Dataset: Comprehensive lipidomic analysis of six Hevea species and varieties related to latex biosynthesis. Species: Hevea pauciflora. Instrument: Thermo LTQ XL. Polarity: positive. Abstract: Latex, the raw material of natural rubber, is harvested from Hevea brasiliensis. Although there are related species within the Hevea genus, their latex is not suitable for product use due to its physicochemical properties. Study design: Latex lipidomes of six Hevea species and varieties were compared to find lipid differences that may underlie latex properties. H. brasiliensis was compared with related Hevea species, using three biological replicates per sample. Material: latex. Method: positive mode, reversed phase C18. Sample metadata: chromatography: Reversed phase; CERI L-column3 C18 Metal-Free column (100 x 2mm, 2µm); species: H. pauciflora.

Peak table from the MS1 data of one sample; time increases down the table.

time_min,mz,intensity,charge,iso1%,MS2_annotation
26.28,539.4,1.2e4,-,-,
26.34,700.6,5.3e5,1,46,
26.34,728.7,4.7e5,1,50,
26.34,695.6,4.1e5,1,25,
26.34,705.6,2.0e5,1,49,
26.34,417.3,1.9e5,1,28,
26.34,678.6,1.5e5,1,27,
26.34,414.3,1.3e5,1,20,
26.34,937.7,1.2e5,1,65,
26.34,457.4,1.2e5,1,32,
26.34,699.6,1.1e5,1,49,
26.34,724.6,8.4e4,-,-,
26.34,715.5,8.3e4,1,56,
26.34,721.6,7.8e4,1,38,
26.34,471.4,7.3e4,1,41,
26.34,485.4,7.3e4,1,33,
26.34,982.8,7.2e4,1,64,
26.34,431.3,6.5e4,1,28,
26.34,203.1,6.4e4,-,-,
26.34,983.8,4.6e4,-,-,
26.34,265.3,4.0e4,-,-,
26.34,714.6,3.7e4,1,37,
26.34,595.5,3.5e4,-,-,
26.34,708.6,3.5e4,-,-,
26.34,205.2,2.8e4,-,-,
26.34,750.6,2.4e4,1,39,
26.34,553.5,2.0e4,-,-,
26.34,247.2,1.9e4,-,-,
26.34,219.1,1.9e4,-,-,
26.34,686.6,1.8e4,-,-,
26.34,912.7,1.7e4,1,52,
26.34,541.5,1.7e4,-,-,
26.34,824.7,1.5e4,-,-,
26.34,205.1,1.1e4,-,-,
26.41,683.6,1.0e6,1,58,
26.41,844.7,2.5e4,-,-,
26.41,921.8,2.4e4,-,-,
26.41,955.8,2.4e4,-,-,
26.41,959.7,1.8e4,-,-,
26.41,818.7,1.2e4,1,70,
26.48,1351.4,4.8e4,1,104,
26.48,1350.4,3.2e4,-,-,
26.48,866.8,2.4e4,1,56,
26.48,780.7,1.6e4,1,44,
26.54,896.8,7.0e5,1,66,TG 54:6; C57H98O6 [M+NH4]+
26.54,683.6,6.9e5,-,-,
26.54,924.8,4.6e5,1,65,
26.54,599.5,1.1e5,1,37,
26.54,901.7,1.1e5,1,61,
26.54,870.8,1.0e5,1,54,
26.54,917.7,8.0e4,1,53,
26.54,879.7,3.5e4,1,54,
26.54,1341.4,1.9e4,1,83,
26.54,834.7,1.6e4,-,-,
26.54,1340.4,1.4e4,-,-,
26.54,1040.9,1.3e4,-,-,
26.54,821.7,1.0e4,-,-,
26.61,736.7,2.3e5,1,65,
26.61,431.4,2.0e5,1,30,
26.61,709.6,1.2e5,1,24,
26.61,691.6,1.0e5,1,48,
26.61,1066.9,9.8e4,1,66,
26.61,1094.9,5.2e4,1,64,
26.61,1071.8,4.6e4,1,66,
26.61,838.7,3.2e4,1,52,
26.61,713.6,3.1e4,-,-,
26.61,730.7,2.8e4,-,-,
26.61,807.2,2.1e4,-,-,
26.61,806.7,1.9e4,-,-,
26.61,807.7,1.7e4,-,-,
26.61,1087.8,1.5e4,1,70,
26.61,1106.7,1.1e4,-,-,
26.68,883.7,5.0e4,1,54,
26.68,768.7,1.4e4,1,55,
26.68,702.6,1.1e4,-,-,
26.75,909.8,1.6e5,1,63,C58H101O7+
26.75,954.8,1.1e5,1,73,
26.75,1110.9,2.5e4,-,-,
26.75,931.7,2.3e4,-,-,
26.75,832.7,1.1e4,-,-,
26.81,794.7,3.6e4,1,59,
26.81,822.8,2.7e4,-,-,
26.81,647.5,2.3e4,-,-,
26.81,355.1,1.0e4,-,-,
26.88,976.8,3.7e4,-,-,
26.88,1424.4,3.7e4,1,114,
26.88,1428.4,2.9e4,-,-,
26.88,685.6,2.2e4,-,-,
26.88,923.8,1.9e4,-,-,
26.88,1415.4,1.9e4,1,133,
26.88,922.8,1.5e4,-,-,
26.88,1540.5,1.4e4,1,63,
26.88,1335.0,1.2e4,-,-,
26.88,549.5,1.2e4,1,50,
26.88,341.1,1.1e4,-,-,
26.95,898.8,2.2e5,-,-,TG 54:5; C57H100O6 [M+NH4]+
26.95,939.8,7.9e4,1,56,
26.95,820.7,5.2e4,1,54,
26.95,984.8,4.3e4,1,65,
26.95,846.8,4.3e4,1,63,
26.95,948.8,2.8e4,1,84,
26.95,849.8,2.0e4,-,-,
26.95,782.7,1.8e4,1,46,
27.02,926.8,4.3e5,1,64,
27.02,873.8,3.1e5,1,35,
27.02,575.5,7.7e4,1,35,
27.02,877.7,5.7e4,1,65,
27.02,893.7,4.4e4,1,50,
27.02,855.7,2.3e4,-,-,
27.02,1092.9,1.3e4,1,76,
27.08,899.8,4.8e5,1,76,
27.08,722.6,3.4e5,1,53,C48H84NO3+
27.08,750.7,2.6e5,1,53,
27.08,705.6,1.1e5,1,53,
27.08,601.5,8.6e4,1,43,
27.08,903.7,8.5e4,1,58,
27.08,599.5,7.5e4,1,45,
27.08,919.7,5.9e4,1,65,
27.08,445.4,5.9e4,-,-,
27.08,808.7,4.0e4,1,53,
27.08,1068.9,3.9e4,1,80,
27.08,485.4,3.7e4,-,-,
27.08,513.4,3.1e4,-,-,
27.08,727.6,3.0e4,-,-,
27.08,881.8,2.7e4,-,-,
27.08,499.4,2.6e4,-,-,
27.08,1096.9,2.4e4,1,68,
27.08,743.6,2.3e4,-,-,
27.08,293.3,1.9e4,-,-,
27.08,1023.9,1.6e4,-,-,
27.08,1022.9,1.6e4,-,-,
27.08,1074.9,1.3e4,-,-,
27.15,1499.4,4.4e4,1,111,
27.15,885.8,2.9e4,1,88,
27.15,924.8,1.4e4,-,-,
27.15,826.7,1.1e4,-,-,
27.22,911.8,1.1e5,1,65,
27.22,866.7,9.6e4,1,70,
27.22,956.8,7.5e4,1,71,
27.22,834.8,3.8e4,1,57,
27.22,1498.4,2.6e4,-,-,
27.22,1488.5,2.2e4,1,122,
27.22,1337.0,2.1e4,1,101,
27.22,933.8,1.3e4,-,-,
27.22,860.8,1.3e4,1,58,
27.22,863.8,1.2e4,-,-,
27.22,1163.9,9.6e3,-,-,
27.29,866.7,9.8e4,1,69,
27.29,894.8,5.8e4,1,61,
27.29,796.7,3.2e4,1,69,
27.29,764.7,3.0e4,-,-,
27.29,459.4,1.6e4,-,-,
27.29,1365.4,1.6e4,1,106,
27.29,719.6,1.4e4,-,-,
27.35,822.8,7.8e4,1,55,TG 48:1; C51H96O6 [M+NH4]+
27.35,978.9,2.7e4,-,-,
27.35,1090.9,2.1e4,-,-,
27.35,523.5,1.3e4,-,-,
27.42,900.8,3.7e5,1,65,
27.42,848.8,1.1e5,1,59,
27.42,877.8,3.5e4,1,30,
27.42,1573.4,3.5e4,1,139,
27.42,950.8,3.2e4,-,-,
27.42,807.2,2.0e4,-,-,
27.42,1562.5,1.8e4,1,118,
27.42,1572.4,1.6e4,-,-,
27.42,551.5,1.6e4,-,-,
27.49,874.8,3.4e5,1,61,
27.49,902.8,2.8e5,1,39,
27.49,601.5,6.9e4,1,43,
27.49,577.5,3.1e4,1,41,
27.49,879.7,3.1e4,1,56,
27.49,895.7,2.0e4,-,-,
27.49,1439.4,1.4e4,1,132,
27.49,537.5,1.4e4,-,-,
27.55,928.8,5.6e5,1,65,
27.55,603.5,9.3e4,1,48,
27.55,905.8,7.3e4,1,65,
27.55,921.7,6.5e4,1,62,
27.55,599.5,5.0e4,1,41,
27.55,836.8,4.4e4,1,61,
27.55,810.8,3.7e4,1,46,
27.55,883.8,3.6e4,-,-,
27.55,986.9,1.6e4,-,-,
27.62,958.8,3.9e4,1,53,
27.62,1339.1,3.3e4,1,88,
27.62,862.8,2.8e4,1,51,
27.62,864.8,2.3e4,1,58,
27.62,1367.1,9.7e3,1,89,
27.69,913.8,5.1e4,1,83,
27.69,1514.5,2.7e4,1,64,
27.69,888.8,1.8e4,1,66,
27.69,1016.8,1.0e4,-,-,
27.76,894.8,2.6e5,1,75,
27.76,922.8,1.3e5,1,73,
27.76,824.8,5.5e4,1,59,
27.76,1162.0,3.2e4,-,-,
27.76,1161.0,2.6e4,-,-,
27.76,1231.0,2.3e4,1,79,
27.76,1489.1,1.4e4,1,90,
27.76,1189.0,1.4e4,1,86,
27.82,850.8,8.8e4,1,64,
27.82,647.5,3.7e4,-,-,
27.82,978.9,2.4e4,-,-,
27.82,1587.5,2.3e4,1,90,
27.82,397.4,2.2e4,-,-,
27.82,551.5,2.0e4,1,48,
27.82,685.6,1.6e4,-,-,
27.82,699.6,9.7e3,-,-,
27.89,902.8,5.9e5,1,68,TG 54:3; C57H104O6 [M+NH4]+
27.89,930.8,3.0e5,1,63,C59H108O6 [M+NH4]+
27.89,876.8,2.1e5,1,53,TG 52:2; C55H102O6 [M+NH4]+
27.89,907.8,3.7e4,1,74,
27.89,605.6,2.9e4,1,52,
27.89,923.7,2.6e4,-,-,
27.89,715.2,2.6e4,-,-,
27.89,916.8,2.6e4,1,63,
27.89,1341.1,2.3e4,1,88,
27.89,906.8,1.6e4,-,-,
27.89,1586.5,1.5e4,-,-,
27.89,881.8,1.4e4,-,-,
27.89,1315.1,1.3e4,-,-,
27.96,956.9,2.7e4,1,86,
27.96,807.2,2.6e4,-,-,
27.96,838.8,2.3e4,1,59,
27.96,1159.0,2.0e4,1,111,
27.96,697.2,1.7e4,-,-,
27.96,745.3,1.2e4,-,-,
28.03,1491.2,2.1e4,1,93,
28.03,890.8,1.6e4,1,71,
28.03,892.8,1.1e4,-,-,
28.03,1496.1,1.1e4,-,-,
28.16,922.8,1.1e5,1,70,
28.16,413.3,6.6e4,-,-,
28.16,950.8,5.0e4,-,-,
28.16,791.2,3.6e4,-,-,
28.16,1006.9,3.4e4,1,83,
28.16,1032.9,2.2e4,1,64,
28.16,1343.1,1.6e4,-,-,
28.16,927.2,1.5e4,-,-,
28.16,1259.6,1.2e4,-,-,
28.16,431.3,1.1e4,-,-,
28.23,904.8,1.8e5,1,67,TG 54:2; C57H106O6 [M+NH4]+
28.23,878.8,1.1e5,1,63,TG 52:1; C55H104O6 [M+NH4]+
28.23,932.9,8.1e4,1,56,TG 56:2; C59H110O6 [M+NH4]+
28.23,1229.0,4.5e4,1,98,
28.23,852.8,3.7e4,1,60,
28.23,762.3,1.2e4,-,-,
28.23,881.8,1.1e4,-,-,
28.23,1258.1,1.0e4,-,-,
28.23,579.5,9.7e3,-,-,
28.30,958.9,2.4e4,-,-,
28.30,962.8,1.8e4,-,-,
28.30,1493.2,1.3e4,1,93,
28.30,685.6,1.2e4,-,-,
28.30,918.8,1.1e4,1,51,
28.36,1227.1,5.4e4,1,59,
28.36,1003.3,2.4e4,1,73,
28.36,1255.1,1.1e4,1,104,
28.43,792.2,1.9e4,-,-,
28.50,1229.1,4.0e4,-,-,
28.50,1034.9,2.0e4,1,86,
28.50,685.6,1.2e4,-,-,
28.57,950.8,1.5e5,1,73,
28.57,978.9,7.7e4,-,-,
28.57,907.9,3.2e4,-,-,
28.57,880.8,2.6e4,1,59,
28.57,934.9,2.4e4,1,59,
28.57,933.9,1.6e4,-,-,
28.57,1205.0,1.0e4,-,-,
28.70,1298.0,2.4e4,1,120,
28.70,1299.0,1.4e4,-,-,
28.77,1295.1,5.3e4,1,99,
28.84,1325.2,1.7e4,1,71,
28.84,909.8,1.1e4,-,-,
28.84,1233.0,9.9e3,1,82,
28.90,978.9,8.8e4,1,76,
28.90,1334.9,2.4e4,-,-,
28.90,1010.5,1.8e4,-,-,
28.90,1434.9,1.7e4,-,-,
28.90,371.1,1.4e4,-,-,
28.90,1236.4,1.2e4,-,-,
28.90,960.9,1.1e4,-,-,
28.97,1471.9,1.8e4,-,-,
28.97,1372.9,1.8e4,-,-,
28.97,1472.4,1.7e4,-,-,
28.97,922.9,1.1e4,-,-,
28.97,1272.9,1.1e4,-,-,
29.04,1409.9,2.0e4,-,-,
29.04,1507.9,1.8e4,1,50,
29.04,1508.4,1.4e4,1,144,
29.04,1348.4,1.3e4,-,-,
29.04,1080.3,1.1e4,-,-,
29.11,1363.2,4.6e4,-,-,
29.11,883.3,2.9e4,-,-,
29.11,1446.4,1.9e4,-,-,
29.11,1446.9,1.8e4,-,-,
29.11,1545.4,1.5e4,-,-,
29.11,1391.2,1.3e4,-,-,
29.17,1006.9,1.2e5,1,71,
29.17,1365.2,5.5e4,1,81,
29.17,684.6,4.7e4,-,-,
29.17,1032.9,4.5e4,1,77,
29.17,1384.4,1.7e4,-,-,
29.17,1545.9,1.6e4,-,-,
29.17,936.9,1.5e4,1,54,
29.17,1383.9,1.4e4,-,-,
29.17,1483.4,1.4e4,1,104,
29.17,1383.4,1.1e4,-,-,
29.17,962.9,1.0e4,-,-,
29.17,1583.9,9.8e3,-,-,
29.24,1556.9,2.3e4,1,119,
29.24,1519.9,2.3e4,1,115,
29.24,1458.4,2.2e4,-,-,
29.24,1582.5,1.8e4,1,73,
29.24,1457.4,1.5e4,-,-,
29.24,1422.4,1.4e4,-,-,
29.24,1519.4,1.3e4,-,-,
29.24,1393.2,1.2e4,1,105,
29.31,1595.0,2.2e4,1,94,
29.31,1595.5,2.1e4,1,50,
29.31,1557.4,2.0e4,1,115,
29.31,1496.4,1.9e4,-,-,
29.31,1458.9,1.7e4,1,89,
29.31,1494.9,1.6e4,1,118,
29.31,1258.6,1.5e4,1,77,
29.31,1494.4,1.4e4,-,-,
29.31,497.2,1.3e4,1,45,
29.31,1593.5,1.3e4,-,-,
29.31,1397.4,1.0e4,-,-,
29.38,1532.4,2.7e4,1,54,
29.38,1533.9,1.3e4,1,58,
29.44,1431.3,3.6e4,1,104,
29.44,1569.4,2.1e4,1,76,
29.44,1532.0,2.1e4,-,-,
29.44,884.3,1.7e4,-,-,
29.44,697.2,1.5e4,-,-,
29.44,1568.9,1.5e4,-,-,
29.44,1471.4,1.5e4,-,-,
29.44,595.2,1.1e4,-,-,
29.44,1531.4,1.1e4,-,-,
29.44,1011.5,1.1e4,1,52,
29.51,1034.9,4.9e4,1,93,
29.51,1507.9,1.4e4,-,-,
29.51,716.2,1.4e4,-,-,
29.51,1169.1,1.2e4,1,101,
29.51,1543.9,1.1e4,-,-,
29.51,745.3,1.0e4,-,-,
29.78,1499.3,2.2e4,1,102,
30.05,1567.4,1.8e4,1,115,
30.25,808.2,1.4e4,-,-,
30.39,1079.3,1.4e4,-,-,
30.46,715.2,1.9e4,-,-,
30.46,697.2,1.3e4,-,-,
30.59,728.7,1.9e4,-,-,
31.09,519.2,1.1e4,-,-,
31.26,468.8,2.0e4,-,-,
31.36,468.8,3.4e4,-,-,
31.36,408.8,1.5e4,-,-,
